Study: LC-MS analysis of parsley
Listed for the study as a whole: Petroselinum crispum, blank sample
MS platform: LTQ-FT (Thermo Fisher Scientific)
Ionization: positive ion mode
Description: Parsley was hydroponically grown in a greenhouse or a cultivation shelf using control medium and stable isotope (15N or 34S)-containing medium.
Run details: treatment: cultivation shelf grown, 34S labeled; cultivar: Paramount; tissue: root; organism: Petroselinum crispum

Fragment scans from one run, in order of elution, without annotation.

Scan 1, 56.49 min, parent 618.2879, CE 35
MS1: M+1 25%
strong (>30%): 439.3038 457.2443 600.2340
medium (5-30%): 217.0323 233.1593 259.1693 277.2381 471.4240 475.3201 543.3603
weak (<5%): 310.1037 440.2929 470.7885 525.3328 568.2934 582.3062

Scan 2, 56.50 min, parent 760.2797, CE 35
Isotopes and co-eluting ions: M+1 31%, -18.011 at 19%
strong (>30%): 613.3397 724.3503 742.2795
medium (5-30%): 595.3267 614.4467 631.2488 725.3962 743.3033
weak (<5%): 528.2149 567.4107 632.2972 685.3709

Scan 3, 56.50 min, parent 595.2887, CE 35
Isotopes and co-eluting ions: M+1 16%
strong (>30%): 487.3737 505.3621 535.4592 577.3613 578.3550
medium (5-30%): 466.3594 518.4174
weak (<5%): 301.1565 470.3973 488.4637 560.4181 563.6249

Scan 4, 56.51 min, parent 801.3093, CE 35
strong (>30%): 653.3033 654.3040 671.2202 782.3359
medium (5-30%): 343.2811 491.2683 509.2732 578.4108 635.4118 636.3124 672.2914 725.2695 764.2895 765.3667 783.3747
weak (<5%): 274.0773 275.2104 472.2333 492.3755 596.2792 637.2718 707.3391

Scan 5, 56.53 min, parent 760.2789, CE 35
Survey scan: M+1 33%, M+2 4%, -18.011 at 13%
strong (>30%): 613.3307 724.3467 742.2687
medium (5-30%): 595.3154 614.3177 631.2722 725.4135 743.3033
weak (<5%): 528.1904 567.4396 596.3044 632.3082 685.4011

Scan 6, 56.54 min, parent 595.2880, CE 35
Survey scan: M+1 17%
strong (>30%): 487.3495 505.3058 535.3792 577.3383 578.3762
medium (5-30%): 301.1147 466.3653 518.4266
weak (<5%): 406.4144 488.3444 560.3557 579.5364

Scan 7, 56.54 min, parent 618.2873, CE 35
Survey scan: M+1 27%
strong (>30%): 439.3043 440.3869 457.1855 458.2920 600.3060 601.2772
medium (5-30%): 217.0686 233.1352 259.1013 260.1422 277.2404 278.2185 472.3907 475.2376 476.3719 543.3820 544.3730 583.4467
weak (<5%): 234.0034 471.2924 569.2858 582.4969

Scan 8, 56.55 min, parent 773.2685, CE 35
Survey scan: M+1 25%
strong (>30%): 271.1497 433.1509
medium (5-30%): 313.2319 611.3098 643.1880 736.3229 740.3098 754.2460 755.3953
weak (<5%): 415.2477 625.3594 722.3333 737.3900

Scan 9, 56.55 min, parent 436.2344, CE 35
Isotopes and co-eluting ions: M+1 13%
strong (>30%): 353.0823
medium (5-30%): 174.0156 335.2843 417.2700 418.2696
weak (<5%): 371.7751 427.4979

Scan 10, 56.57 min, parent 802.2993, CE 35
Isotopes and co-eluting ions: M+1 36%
strong (>30%): 655.2714 784.3602
medium (5-30%): 277.1678 343.2504 493.2737 511.2952 580.2544 637.3008 638.4437 673.3067 766.2620 783.6404
weak (<5%): 274.2213 379.2413 472.2945 552.3419 653.6585 672.5204 709.3727 727.3046

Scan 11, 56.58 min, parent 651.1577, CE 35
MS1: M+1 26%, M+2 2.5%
strong (>30%): 271.0775 519.1695
medium (5-30%): 565.2148
weak (<5%): 433.1555 475.1905

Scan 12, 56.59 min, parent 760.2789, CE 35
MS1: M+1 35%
strong (>30%): 613.3214 724.3460 742.2872
medium (5-30%): 595.2927 614.3266 631.2648 725.4312 743.3911
weak (<5%): 528.2070 567.4307 596.3333 632.2653 685.2983

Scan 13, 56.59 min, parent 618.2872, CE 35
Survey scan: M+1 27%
strong (>30%): 439.2454 440.2855 457.1466 458.2802 600.3162 601.3738
medium (5-30%): 217.0355 233.1336 259.0787 277.2545 278.2975 472.3341 475.2670 476.2673 543.3685 544.3742
weak (<5%): 260.1646 471.2562 525.3660 569.2791 582.5515 583.5440

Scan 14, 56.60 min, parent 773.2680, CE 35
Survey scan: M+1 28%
strong (>30%): 271.1083 433.1217
medium (5-30%): 611.3576 625.4631 643.3074 736.4025 754.3259 755.2703
weak (<5%): 644.2310 697.2265 718.2570 722.3719 737.4284 740.3914 741.3500

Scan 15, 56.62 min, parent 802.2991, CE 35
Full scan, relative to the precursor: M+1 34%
strong (>30%): 654.7864 655.3945 673.1002 784.3182
medium (5-30%): 274.1265 343.2545 493.2272 511.3602 580.2880 637.5079 638.4791 727.3583 765.7703 766.4850 783.5976
weak (<5%): 277.1838 457.1898 472.3088 552.3530 598.2162 636.7670 709.2764

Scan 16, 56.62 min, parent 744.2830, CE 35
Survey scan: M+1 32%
strong (>30%): 597.2489 726.1266
medium (5-30%): 615.2723 708.4085
weak (<5%): 451.3140 494.2465 579.3282 614.3361 651.2922 669.4029

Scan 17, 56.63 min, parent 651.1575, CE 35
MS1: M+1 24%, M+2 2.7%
strong (>30%): 271.1014 519.1562
medium (5-30%): 433.1507 565.2442
weak (<5%): 403.2100 475.2290

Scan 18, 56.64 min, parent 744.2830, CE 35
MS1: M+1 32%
strong (>30%): 597.2925 726.2634
medium (5-30%): 598.2838 615.2328 708.3328 727.2686
weak (<5%): 494.2867 579.3128 616.2899 651.3908 669.3566

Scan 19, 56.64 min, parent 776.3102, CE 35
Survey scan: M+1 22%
strong (>30%): 758.2896
medium (5-30%): 628.2968 629.3311 646.2759 739.1988 740.2938 743.2767 757.2391
weak (<5%): 568.4343 596.3026 611.3364 639.3325 647.3160 700.4980 721.3407 725.1352 744.3287

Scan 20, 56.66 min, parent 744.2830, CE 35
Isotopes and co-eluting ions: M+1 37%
strong (>30%): 597.2657 726.1879
medium (5-30%): 615.2733
weak (<5%): 451.3679 494.2629 579.3190 614.1439 651.4426 669.4438 708.3179

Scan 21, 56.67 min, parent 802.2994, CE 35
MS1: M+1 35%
strong (>30%): 655.3140 784.4579
medium (5-30%): 343.2597 493.3006 511.3414 580.3241 637.2865 638.4174 672.6119 673.3365 727.3061 766.3464 783.7784
weak (<5%): 259.3092 274.1339 277.2372 472.2343 552.3331 579.6716 598.3903 709.3585

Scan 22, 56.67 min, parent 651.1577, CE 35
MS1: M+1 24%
strong (>30%): 271.1044 519.1448
medium (5-30%): 433.1781 565.1722
weak (<5%): 475.1649

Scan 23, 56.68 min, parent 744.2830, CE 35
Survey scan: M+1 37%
strong (>30%): 597.2883 726.2993
medium (5-30%): 598.3263 615.2974 727.2556
weak (<5%): 494.2164 651.3691 669.4447 708.2798

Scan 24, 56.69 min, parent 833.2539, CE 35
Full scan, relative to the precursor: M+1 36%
strong (>30%): 271.0868 519.1479
medium (5-30%): 433.2098 585.2894 800.2819
weak (<5%): 475.2496 703.3136 814.2698 815.2814

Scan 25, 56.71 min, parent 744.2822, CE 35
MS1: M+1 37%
strong (>30%): 597.2610 726.2870
medium (5-30%): 614.5149 615.3558 725.6501
weak (<5%): 451.2955 494.3033 579.4224 651.3902 669.3704 708.3720

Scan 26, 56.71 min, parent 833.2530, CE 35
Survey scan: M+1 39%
strong (>30%): 271.0717 519.1515
medium (5-30%): 433.1764 800.3200
weak (<5%): 585.3045 815.3015

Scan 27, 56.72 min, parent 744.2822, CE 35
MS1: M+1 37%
strong (>30%): 597.3386 726.2721
medium (5-30%): 615.3159 727.2573
weak (<5%): 494.3153 598.4595 651.3267 669.3752 708.3924

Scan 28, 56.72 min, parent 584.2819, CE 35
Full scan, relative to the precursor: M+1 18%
strong (>30%): 423.2560
medium (5-30%): 441.3759 455.2760 509.2924 566.3405
weak (<5%): 437.2329

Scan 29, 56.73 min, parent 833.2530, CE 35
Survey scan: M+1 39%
strong (>30%): 271.0889 519.1602
medium (5-30%): 433.1847 520.2404 585.2089
weak (<5%): 272.1023 475.1406

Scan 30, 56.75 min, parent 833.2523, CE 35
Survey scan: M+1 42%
strong (>30%): 271.0836 519.1646
medium (5-30%): 433.1271
weak (<5%): 475.1260 585.3235 800.4239 815.3786

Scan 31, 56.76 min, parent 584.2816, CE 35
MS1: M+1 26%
strong (>30%): 423.2666
medium (5-30%): 441.1974 455.3299 509.4568 566.3665
weak (<5%): 261.2700 437.4149 565.4991

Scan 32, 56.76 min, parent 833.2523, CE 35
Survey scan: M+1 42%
strong (>30%): 271.0768 519.1560
medium (5-30%): 433.1542 520.2491
weak (<5%): 272.1150 475.1577 585.2285

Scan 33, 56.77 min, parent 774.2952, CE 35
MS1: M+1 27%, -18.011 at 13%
strong (>30%): 645.2513 724.3439 738.3058 742.1747 756.3267
medium (5-30%): 271.1437 433.1129 567.3196 595.2134 609.3511 613.3170 626.8094 627.4225 638.2413 699.2984 720.2447 755.5637
weak (<5%): 542.2197 566.3714 568.4423 591.2383 723.6649

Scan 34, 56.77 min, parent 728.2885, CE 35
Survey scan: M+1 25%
strong (>30%): 709.9089 710.5432
medium (5-30%): 419.4140 455.2827 552.3149 581.2935 598.3995
weak (<5%): 418.2910 599.3666

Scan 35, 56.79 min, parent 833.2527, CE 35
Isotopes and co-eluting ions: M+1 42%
strong (>30%): 271.1057 519.1700
medium (5-30%): 433.1388
weak (<5%): 475.1862 520.2447 585.1926

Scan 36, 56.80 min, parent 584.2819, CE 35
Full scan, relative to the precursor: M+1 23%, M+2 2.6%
strong (>30%): 423.2708
medium (5-30%): 441.3272 455.3882 509.3176 566.3350
weak (<5%): 261.1423 437.3324 565.6196

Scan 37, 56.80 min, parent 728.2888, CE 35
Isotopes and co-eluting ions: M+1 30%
strong (>30%): 710.2343
medium (5-30%): 419.3210 455.2496 552.3796 581.4086
weak (<5%): 417.2519 418.2914 598.2859 599.3026

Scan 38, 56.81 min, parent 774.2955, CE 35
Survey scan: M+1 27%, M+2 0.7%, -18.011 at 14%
strong (>30%): 724.3154 742.2964 756.2885
medium (5-30%): 271.2344 433.0942 567.3708 595.2977 609.2266 613.3585 627.2466 638.3719 645.4441 698.8593 699.5622 720.2834 738.2413
weak (<5%): 531.4658 566.3197 568.3534 591.3840 626.6213 644.8063

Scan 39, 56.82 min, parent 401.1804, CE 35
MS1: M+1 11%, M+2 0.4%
strong (>30%): 261.2146
medium (5-30%): 336.2455 354.9335 363.1014 383.2489 391.7187
weak (<5%): 221.2405 259.1088 297.3006 311.6799 328.2544 353.8443 365.0886 382.3499

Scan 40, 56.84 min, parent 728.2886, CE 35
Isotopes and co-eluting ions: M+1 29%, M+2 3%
strong (>30%): 419.2532 710.2628
medium (5-30%): 418.3146 455.2158 552.3411 581.4074
weak (<5%): 417.2942 598.3074 599.3654 610.3776

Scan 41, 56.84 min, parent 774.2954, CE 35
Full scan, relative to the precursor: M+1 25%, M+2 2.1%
strong (>30%): 742.3443 756.2223
medium (5-30%): 567.2787 595.3252 609.2963 613.2822 627.2584 638.3665 645.3925 699.4653 720.1797 724.3559 738.3206
weak (<5%): 271.0435 433.1042 568.3062 644.6027 681.5472 723.5450 737.5450 741.2349

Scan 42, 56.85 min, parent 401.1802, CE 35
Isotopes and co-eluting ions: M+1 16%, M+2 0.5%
strong (>30%): 261.2200
medium (5-30%): 336.0547 362.8875 383.1332 391.9272
weak (<5%): 219.0850 277.0229 293.1803 337.0400 361.6833 365.0708 373.1663 378.3317

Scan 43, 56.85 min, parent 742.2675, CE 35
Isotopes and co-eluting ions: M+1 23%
strong (>30%): 595.2842 724.2387
medium (5-30%): 613.2280 667.4847
weak (<5%): 649.3032

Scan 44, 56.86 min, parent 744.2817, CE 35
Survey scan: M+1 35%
strong (>30%): 598.3218 727.2411
medium (5-30%): 597.3171 599.3681 616.2830 728.3629
weak (<5%): 615.4556 617.2836 652.1918 670.2481

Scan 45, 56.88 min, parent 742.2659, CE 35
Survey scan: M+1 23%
strong (>30%): 595.2734 724.2144
medium (5-30%): 613.3223
weak (<5%): 649.3686 667.3435

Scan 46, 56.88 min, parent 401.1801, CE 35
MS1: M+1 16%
strong (>30%): 261.2802
medium (5-30%): 259.1824 336.1330 355.4096 383.3580 391.7158
weak (<5%): 231.2869 241.2274 255.1642 337.2944 347.0166 361.8677 368.7933 370.8946

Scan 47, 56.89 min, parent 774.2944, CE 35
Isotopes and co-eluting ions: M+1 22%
strong (>30%): 758.2512
medium (5-30%): 743.3168 757.2551
weak (<5%): 611.3409 628.5183 629.4081 646.4070 726.3047 744.2791

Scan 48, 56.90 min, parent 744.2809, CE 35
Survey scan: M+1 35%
strong (>30%): 598.2889 727.2769
medium (5-30%): 597.2463 599.2767 616.3018 728.3568
weak (<5%): 615.4538 617.4153 652.2852 670.3372

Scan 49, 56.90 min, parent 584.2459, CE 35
strong (>30%): 423.2374 566.3495
medium (5-30%): 404.2832 414.2408 437.2368 441.0934 455.2792 509.2399 565.4200
weak (<5%): 261.1311 322.1775 438.1670 454.3521 491.3839 548.3616 567.3748

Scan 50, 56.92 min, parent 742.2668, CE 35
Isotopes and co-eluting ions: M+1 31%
strong (>30%): 595.2858 724.2425
medium (5-30%): 613.2621
weak (<5%): 649.2773 667.2864

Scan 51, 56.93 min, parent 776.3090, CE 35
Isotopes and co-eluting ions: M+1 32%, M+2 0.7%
strong (>30%): 758.2961
medium (5-30%): 743.2269 757.5238
weak (<5%): 629.3058 639.2975 646.2759

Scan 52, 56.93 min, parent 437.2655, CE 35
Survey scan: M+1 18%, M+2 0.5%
strong (>30%): 420.3323
weak (<5%): 353.0273 418.3023

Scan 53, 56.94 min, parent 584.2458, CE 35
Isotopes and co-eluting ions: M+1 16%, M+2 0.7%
strong (>30%): 423.2977 566.3610
medium (5-30%): 404.1835 414.2176 437.1985 441.1822 455.3373 509.3110 565.5399
weak (<5%): 396.2047 429.3372 548.4613

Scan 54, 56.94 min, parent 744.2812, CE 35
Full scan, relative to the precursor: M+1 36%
strong (>30%): 598.3183 727.2480
medium (5-30%): 597.2902 599.3055 616.2969 728.2563
weak (<5%): 615.4473 617.4001 652.3311 709.3600

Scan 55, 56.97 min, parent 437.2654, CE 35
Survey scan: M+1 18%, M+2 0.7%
strong (>30%): 420.3264
weak (<5%): 353.0563 418.3432

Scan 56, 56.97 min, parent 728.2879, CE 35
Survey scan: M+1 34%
strong (>30%): 419.3038
medium (5-30%): 420.2766 581.3032 599.1774 610.2769 710.3312
weak (<5%): 301.2423 582.4067 653.3125

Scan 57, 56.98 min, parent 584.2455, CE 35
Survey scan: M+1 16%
strong (>30%): 566.3945
medium (5-30%): 404.2399 414.2850 423.3009 437.3425 455.3369 509.3484 565.5229
weak (<5%): 441.2516 548.3979

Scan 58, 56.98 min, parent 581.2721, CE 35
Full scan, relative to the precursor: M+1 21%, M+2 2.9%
strong (>30%): 563.3829
medium (5-30%): 409.3177 427.3098 545.3519 562.4460
weak (<5%): 503.3936 521.4256 564.3229

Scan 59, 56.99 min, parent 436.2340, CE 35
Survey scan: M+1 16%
strong (>30%): 174.0156 353.0727 417.3492 418.3082 420.4594
medium (5-30%): 271.1715 328.0442 335.1818 390.0881 400.3198 419.6688
weak (<5%): 294.3182 310.1574 348.3577 363.1022 371.2993 403.4139 408.1902

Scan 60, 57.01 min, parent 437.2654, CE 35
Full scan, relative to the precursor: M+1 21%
strong (>30%): 420.3070
weak (<5%): 353.1043

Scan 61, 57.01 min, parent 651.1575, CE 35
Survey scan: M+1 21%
strong (>30%): 271.1039 519.1360
medium (5-30%): 433.1960 565.2679
weak (<5%): 403.2284 475.2095

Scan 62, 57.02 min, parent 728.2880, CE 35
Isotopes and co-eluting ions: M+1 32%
strong (>30%): 419.3079
medium (5-30%): 420.2806 581.2999 599.1877 610.2697
weak (<5%): 301.2233 582.3024 653.2570 710.3355

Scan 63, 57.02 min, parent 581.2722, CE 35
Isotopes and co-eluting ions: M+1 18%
strong (>30%): 563.3384
medium (5-30%): 409.2382 427.2994 545.3682 562.4865
weak (<5%): 503.3388 546.4432 564.4244
